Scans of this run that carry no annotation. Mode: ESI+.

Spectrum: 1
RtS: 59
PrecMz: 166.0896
Mz: [77.038,79.054,91.054,93.069,95.049,103.054,104.057,105.044,118.064,120.080]
int: [50.7,7.0,23.5,6.9,4.5,100.0,6.6,22.6,4.2,33.7]

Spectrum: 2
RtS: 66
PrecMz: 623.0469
Mz: [289.943,331.953,351.962,353.953,393.972,413.975,415.971,455.988,457.984,475.992,477.990,540.006,541.011,558.016]
int: [5.1,9.4,6.9,4.0,16.6,10.9,9.9,14.9,5.7,19.0,33.0,100.0,11.8,35.9]

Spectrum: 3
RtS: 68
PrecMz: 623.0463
Mz: [289.941,290.929,331.953,351.960,393.971,413.976,415.972,455.986,457.978,475.993,477.988,540.008,541.009,558.019]
int: [5.8,4.8,9.4,8.6,19.1,10.5,14.7,15.1,4.3,17.3,38.4,100.0,15.2,31.9]

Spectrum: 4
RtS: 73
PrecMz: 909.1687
Mz: [270.114,272.125,273.128,288.082,288.123,289.126,290.138,291.141,622.028,644.011]
int: [6.9,15.9,4.2,4.2,97.1,11.8,100.0,19.9,13.9,5.2]

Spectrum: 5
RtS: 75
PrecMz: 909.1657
Mz: [114.123,270.113,272.131,288.123,289.126,290.139,291.142,622.043]
int: [5.7,10.1,8.9,83.3,15.8,100.0,13.3,8.1]

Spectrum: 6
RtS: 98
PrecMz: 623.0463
Mz: [331.952,351.961,393.970,413.980,415.971,455.988,457.982,475.993,477.989,478.992,540.005,541.010,558.016,559.018]
int: [8.9,5.9,16.8,8.7,12.1,17.0,5.3,21.5,37.4,4.7,100.0,11.5,34.8,4.1]

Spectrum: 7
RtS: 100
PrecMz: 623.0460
Mz: [331.953,351.959,353.957,393.972,413.976,415.973,455.990,457.986,475.993,477.989,540.005,541.009,558.018]
int: [10.6,6.1,5.3,19.0,12.2,14.5,17.6,6.4,17.7,45.3,100.0,9.3,28.2]

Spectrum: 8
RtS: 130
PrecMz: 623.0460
Mz: [289.942,331.953,351.960,393.971,395.968,413.977,415.972,455.987,457.982,475.996,477.988,540.005,541.005,558.016]
int: [4.4,9.8,6.8,18.8,4.1,8.8,12.4,16.5,5.4,17.3,39.4,100.0,10.6,30.7]

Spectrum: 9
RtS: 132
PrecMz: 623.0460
Mz: [269.938,289.943,331.954,351.961,393.971,413.978,415.974,455.987,457.983,475.994,477.990,540.006,541.008,558.017]
int: [4.3,5.7,8.5,6.1,16.7,10.3,10.9,16.8,5.2,16.3,37.5,100.0,12.2,29.0]

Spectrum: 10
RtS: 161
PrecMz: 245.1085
Mz: [155.059,172.076,173.082,182.073,184.075,186.089,197.082,198.086,199.098,200.102,227.093,245.105]
int: [5.1,5.6,15.6,17.7,28.7,6.0,29.2,6.2,100.0,12.9,6.7,16.7]

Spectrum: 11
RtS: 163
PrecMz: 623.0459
Mz: [331.954,351.961,393.971,395.970,413.976,415.971,455.988,475.993,477.989,540.006,541.010,558.017]
int: [7.4,7.6,15.1,4.2,7.6,11.4,9.6,15.3,36.4,100.0,7.7,28.0]

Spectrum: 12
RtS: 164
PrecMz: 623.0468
Mz: [289.944,331.955,351.957,353.954,393.971,413.975,415.972,455.988,457.982,475.993,477.989,540.006,541.008,558.017]
int: [5.4,8.9,5.8,6.4,15.9,10.9,14.0,16.2,7.2,18.5,34.7,100.0,11.6,34.9]

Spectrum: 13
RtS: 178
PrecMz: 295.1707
Mz: [65.039,72.079,84.078,86.095,91.054,96.043,111.977,114.063,118.067,119.047,135.065,136.074,164.033,166.085]
int: [5.8,5.5,6.6,9.8,45.2,10.6,5.5,6.8,9.8,32.5,7.5,100.0,5.1,7.8]

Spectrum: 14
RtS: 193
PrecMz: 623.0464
Mz: [290.931,331.951,351.960,393.971,413.975,415.972,455.989,457.986,475.994,477.990,478.988,540.006,541.009,558.016]
int: [4.6,10.1,8.7,20.4,9.0,18.4,19.2,4.7,20.8,45.1,5.6,100.0,10.7,29.6]

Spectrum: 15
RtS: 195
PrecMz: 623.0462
Mz: [289.943,291.940,331.953,351.960,393.972,413.975,415.972,455.987,457.982,475.995,477.989,540.006,541.006,558.016,559.017]
int: [5.9,5.5,7.5,6.7,19.1,11.1,12.1,16.2,5.5,16.2,30.9,100.0,10.6,29.6,4.4]

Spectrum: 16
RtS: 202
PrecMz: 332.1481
Mz: [136.054,176.073,189.046,189.083,191.060,203.062,204.068,205.076,217.079,219.093,231.056,231.093,232.059,245.108,246.112,268.143,288.150,314.130]
int: [7.3,8.0,17.1,5.9,16.3,35.6,36.9,37.5,6.2,5.1,51.4,25.8,5.2,100.0,13.3,9.0,36.7,34.4]

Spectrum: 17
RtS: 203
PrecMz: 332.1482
Mz: [136.054,176.073,189.046,190.049,191.061,203.062,204.070,205.076,217.076,231.055,231.092,232.060,245.108,246.111,268.142,288.150,314.127,315.132]
int: [4.9,8.4,13.9,4.5,10.4,40.4,28.6,24.7,6.7,50.0,24.4,6.0,100.0,15.5,9.0,23.4,34.1,6.0]

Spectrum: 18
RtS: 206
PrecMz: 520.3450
Mz: [70.068,86.097,89.059,133.084,265.160,355.149,503.308]
int: [14.4,16.7,100.0,92.3,20.9,15.9,26.6]

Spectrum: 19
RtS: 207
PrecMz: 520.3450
Mz: [89.058,133.087,189.081,193.094,295.150,487.123]
int: [100.0,71.5,21.5,19.8,28.8,20.8]

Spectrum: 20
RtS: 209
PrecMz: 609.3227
Mz: [355.396,484.229]
int: [100.0,92.2]

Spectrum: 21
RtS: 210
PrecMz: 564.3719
Mz: [87.044,89.060,90.064,133.085,171.078,177.112]
int: [28.0,100.0,14.3,94.8,16.4,26.1]

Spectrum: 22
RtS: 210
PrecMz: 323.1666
Mz: [96.080,106.065,122.059,124.076,136.075,137.077,164.070,165.074,182.082]
int: [10.2,4.3,7.4,34.4,79.7,8.9,100.0,10.4,7.3]

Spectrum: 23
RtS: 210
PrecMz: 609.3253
Mz: [171.076,187.142,223.101,429.142,607.207]
int: [98.8,71.4,73.8,73.8,100.0]

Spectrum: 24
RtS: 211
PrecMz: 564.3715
Mz: [89.060,120.081,133.085,241.085,256.087,300.133,382.135,455.033,501.193,547.331]
int: [100.0,22.7,79.8,23.1,22.4,24.2,31.8,23.1,23.1,22.0]

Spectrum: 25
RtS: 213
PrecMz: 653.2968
Mz: [287.139,294.141,311.138,337.111,355.089,452.215,453.212]
int: [17.4,16.9,64.9,17.4,18.8,100.0,19.1]

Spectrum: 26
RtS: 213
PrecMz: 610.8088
Mz: [133.086,177.112,215.141,233.146,528.258,537.193,591.369,608.383,609.300]
int: [42.7,38.7,25.6,22.9,20.5,19.2,20.2,38.7,100.0]

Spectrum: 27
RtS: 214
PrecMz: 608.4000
Mz: [87.044,89.059,133.085,263.137,326.102,356.234,591.364]
int: [17.8,100.0,80.7,16.1,14.1,15.3,26.0]

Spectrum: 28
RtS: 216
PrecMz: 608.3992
Mz: [89.059,128.071,133.086,134.090,177.110,213.125,225.126,301.123,419.196,590.193]
int: [85.9,24.8,100.0,45.5,30.2,31.0,28.1,32.6,29.3,40.1]

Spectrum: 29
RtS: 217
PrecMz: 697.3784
Mz: [180.101,221.086,470.190,514.710,569.248,615.317]
int: [89.0,100.0,81.7,70.7,75.6,74.4]

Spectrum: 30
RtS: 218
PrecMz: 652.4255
Mz: [89.060,133.088,158.029,177.112,486.166,516.219,633.251,635.380]
int: [38.3,54.1,17.3,100.0,17.8,15.7,15.5,21.8]

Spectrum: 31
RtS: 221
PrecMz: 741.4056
Mz: [86.095]
int: [100.0]

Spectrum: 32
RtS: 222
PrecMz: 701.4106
Mz: [83.062,120.079,133.087,169.091,599.622,631.233,644.026,698.357]
int: [39.0,50.6,56.4,40.7,33.7,39.0,100.0,34.9]

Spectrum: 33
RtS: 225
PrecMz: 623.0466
Mz: [289.941,331.951,351.959,353.955,393.971,395.965,413.976,415.970,455.985,457.981,475.993,477.988,478.990,540.007,541.011,558.017]
int: [5.5,6.9,6.3,5.0,22.8,4.4,13.6,13.2,18.1,5.3,20.7,37.2,4.6,100.0,10.4,29.3]

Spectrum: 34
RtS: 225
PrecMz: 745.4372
Mz: [622.043,742.383]
int: [100.0,95.4]

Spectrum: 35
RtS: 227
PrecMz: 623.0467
Mz: [331.955,351.965,393.971,413.975,415.971,455.986,457.986,475.994,477.990,540.007,541.009,558.017]
int: [7.5,6.1,18.4,8.2,13.6,17.7,6.9,18.7,42.1,100.0,8.1,29.4]

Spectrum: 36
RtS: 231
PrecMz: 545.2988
Mz: [89.063,133.086,180.100,229.152,404.171,542.278,542.778,543.189,543.281]
int: [48.4,68.9,41.1,70.9,43.1,53.0,39.1,43.1,100.0]

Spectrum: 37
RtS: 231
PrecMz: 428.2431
Mz: [89.063,133.084,147.048,175.090,307.109,410.234,413.160,425.218,425.722]
int: [51.4,72.3,32.0,29.6,31.6,27.7,29.1,52.4,100.0]

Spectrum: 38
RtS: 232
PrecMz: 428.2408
Mz: [86.096,120.077,140.068,184.106,209.079,262.123,290.083,304.143,425.231,426.227]
int: [48.1,43.7,39.9,39.3,51.9,46.8,36.1,58.2,100.0,72.2]

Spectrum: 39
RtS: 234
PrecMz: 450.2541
Mz: [89.061,133.083,166.083,169.084,177.114,208.094,221.128,328.138,370.087,385.139,385.172,447.232,447.741,448.230]
int: [28.1,100.0,33.3,32.9,41.1,38.5,42.9,30.7,26.0,30.3,35.5,77.0,30.7,77.5]

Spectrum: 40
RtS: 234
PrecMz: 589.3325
Mz: [89.059,138.094,155.068,213.119,217.106,305.166,461.168,464.143,586.307,586.812,587.308]
int: [98.7,40.7,65.4,46.7,42.7,74.7,38.7,49.3,100.0,88.0,46.7]

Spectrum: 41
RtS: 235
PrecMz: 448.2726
Mz: [89.060,124.077,133.082,144.077,145.130,166.085,180.097,259.095,311.138,427.206,428.134]
int: [78.1,100.0,80.0,74.3,90.5,60.0,81.0,69.5,58.1,69.5,64.8]

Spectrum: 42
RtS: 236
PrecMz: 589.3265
Mz: [89.059,133.087,155.065,156.075,177.107,180.103,182.111,420.184,422.179,437.241,465.063,473.659,509.211,586.055,586.300,586.809]
int: [100.0,58.1,27.2,45.6,27.2,36.4,28.1,26.7,37.3,33.6,28.6,27.6,28.1,30.4,57.6,89.9]

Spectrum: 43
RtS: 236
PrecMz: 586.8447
Mz: [89.058,133.085,175.098,177.113,183.102,261.133,287.146,327.198,343.124,482.131,558.018,566.201,570.221,585.185]
int: [77.0,100.0,32.7,31.0,26.1,60.6,33.6,34.9,35.8,25.7,32.3,25.2,30.5,27.9]

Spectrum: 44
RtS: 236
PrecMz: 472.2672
Mz: [70.066,89.059,120.082,144.078,168.088,177.110,178.110,188.105,219.152,229.155,230.157,247.143,338.114,350.149,351.208,469.248,469.745,470.255]
int: [12.5,9.3,5.8,14.6,4.1,9.2,4.5,5.6,4.8,100.0,7.4,4.5,4.4,5.2,4.3,9.4,10.6,7.8]

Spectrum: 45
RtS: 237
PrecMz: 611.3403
Mz: [87.046,89.059,113.057,133.084,155.069,280.127,481.268,608.169,608.316,608.818,609.242,609.325,609.831]
int: [14.7,24.2,17.6,22.6,13.9,12.8,16.1,15.3,100.0,45.3,16.4,28.2,12.0]

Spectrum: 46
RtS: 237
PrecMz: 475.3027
Mz: [70.065,72.081,103.054,120.080,121.086,180.102,183.150,219.148,220.151,229.155,230.157,245.127,280.122,331.126,472.252,472.758,473.261]
int: [33.1,9.0,5.2,43.2,5.2,9.0,11.0,19.7,5.3,100.0,6.4,9.5,6.3,8.1,40.3,15.4,9.6]

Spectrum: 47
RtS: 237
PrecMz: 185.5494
Mz: [106.064,107.072,108.078,122.059,133.040,134.046,136.075,137.014,138.024,166.019,167.024]
int: [29.5,33.0,11.0,12.2,4.8,11.6,29.6,16.7,12.2,100.0,7.0]

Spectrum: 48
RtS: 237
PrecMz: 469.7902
Mz: [89.060,133.085,144.074,156.075,177.108,180.104,229.158,285.133,297.046,303.164,331.996,338.162,343.103,347.156,439.702,467.170]
int: [84.4,100.0,55.1,55.1,47.6,46.3,48.3,39.5,39.5,41.5,44.9,42.2,51.0,40.8,46.3,40.1]

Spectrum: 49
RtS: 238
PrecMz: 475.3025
Mz: [70.066,72.081,120.081,121.085,219.147,229.154,230.159,472.256,472.767]
int: [28.4,9.0,31.4,5.0,7.6,100.0,12.9,8.2,6.6]

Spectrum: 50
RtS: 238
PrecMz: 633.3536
Mz: [86.097,89.059,133.086,177.115,481.263,592.172,599.241,622.354,630.324,630.831,631.277,631.320,631.841]
int: [33.7,53.2,100.0,27.3,33.0,26.2,21.4,26.2,91.4,58.4,24.4,25.8,44.2]

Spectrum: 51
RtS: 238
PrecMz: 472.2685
Mz: [89.057,120.080,133.087,188.101,219.149,229.154,230.155,355.264,376.226,470.234]
int: [5.1,8.4,9.5,4.1,16.2,100.0,10.4,6.8,7.2,4.3]

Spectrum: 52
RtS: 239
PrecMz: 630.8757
Mz: [87.041,89.062,133.086,155.071,166.087,216.106,217.119,305.153,349.185,461.840,627.309,628.316,628.358]
int: [43.0,55.6,100.0,54.1,37.7,32.4,29.0,27.5,28.0,27.5,44.4,30.4,35.3]

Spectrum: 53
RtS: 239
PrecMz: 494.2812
Mz: [89.059,120.080,131.069,144.076,166.089,177.113,221.137,233.165,235.090,262.127,277.081,404.235,405.226,410.053,491.263,491.762,492.255]
int: [43.6,29.4,32.5,100.0,62.4,58.4,39.1,38.1,29.9,38.6,35.0,49.7,34.5,28.9,75.7,67.5,71.6]

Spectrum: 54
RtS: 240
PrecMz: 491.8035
Mz: [89.056,133.087,134.090,144.076,166.090,177.113,180.101,197.130,279.074,310.168,368.173,404.229,427.182,463.252,489.239]
int: [83.5,87.1,34.0,100.0,49.0,61.8,67.5,32.5,29.9,29.9,36.1,60.8,34.0,33.5,30.4]

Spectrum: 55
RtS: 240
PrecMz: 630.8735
Mz: [73.068,89.060,133.085,229.152,243.121,261.132,287.144,374.052,437.239,498.256,545.187,627.334,628.245,629.254]
int: [22.6,67.9,100.0,25.8,22.0,25.8,31.1,18.6,20.1,18.9,20.4,31.4,36.2,27.1]

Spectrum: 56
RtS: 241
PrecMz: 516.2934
Mz: [89.059,133.085,134.089,144.074,158.098,159.156,166.090,188.103,251.127,258.167,482.190,499.227,513.275,513.324,513.781,514.233,514.274,514.779]
int: [39.4,100.0,31.1,40.2,25.6,29.9,44.9,32.3,25.6,26.4,28.7,35.8,74.8,28.7,28.3,26.0,51.6,34.6]

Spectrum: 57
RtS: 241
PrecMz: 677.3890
Mz: [133.086,177.106,202.082,437.244,469.695,507.185,599.485,631.883,633.181,649.180,674.202,674.352,674.860,675.876]
int: [73.1,38.8,22.3,22.3,51.6,24.2,29.6,22.7,24.6,22.3,21.9,100.0,31.2,27.3]

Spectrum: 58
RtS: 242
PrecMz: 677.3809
Mz: [89.060,133.086,134.085,151.075,177.111,178.111,217.105,221.136,231.143,239.151,243.126,327.201,351.085,435.714,674.354,675.304,675.358]
int: [24.7,30.4,17.3,19.7,32.0,16.3,19.9,19.7,15.5,15.0,18.9,15.5,100.0,15.5,62.7,15.0,31.0]

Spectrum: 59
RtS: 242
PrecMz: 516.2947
Mz: [89.060,102.065,120.082,133.086,144.078,166.082,177.108,211.138,354.123,393.026]
int: [64.6,29.5,18.5,100.0,43.5,36.7,42.2,19.2,19.5,22.7]

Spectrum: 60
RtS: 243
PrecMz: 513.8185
Mz: [87.043,89.059,102.067,124.080,133.086,144.077,166.088,177.110,238.151,351.103,414.340,481.257]
int: [12.6,60.1,26.6,20.9,100.0,19.9,14.6,14.8,16.8,12.6,12.2,15.8]

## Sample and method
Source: Homo sapiens
Acquired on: maXis
Material: feces
Clinical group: ulcerative colitis
Study: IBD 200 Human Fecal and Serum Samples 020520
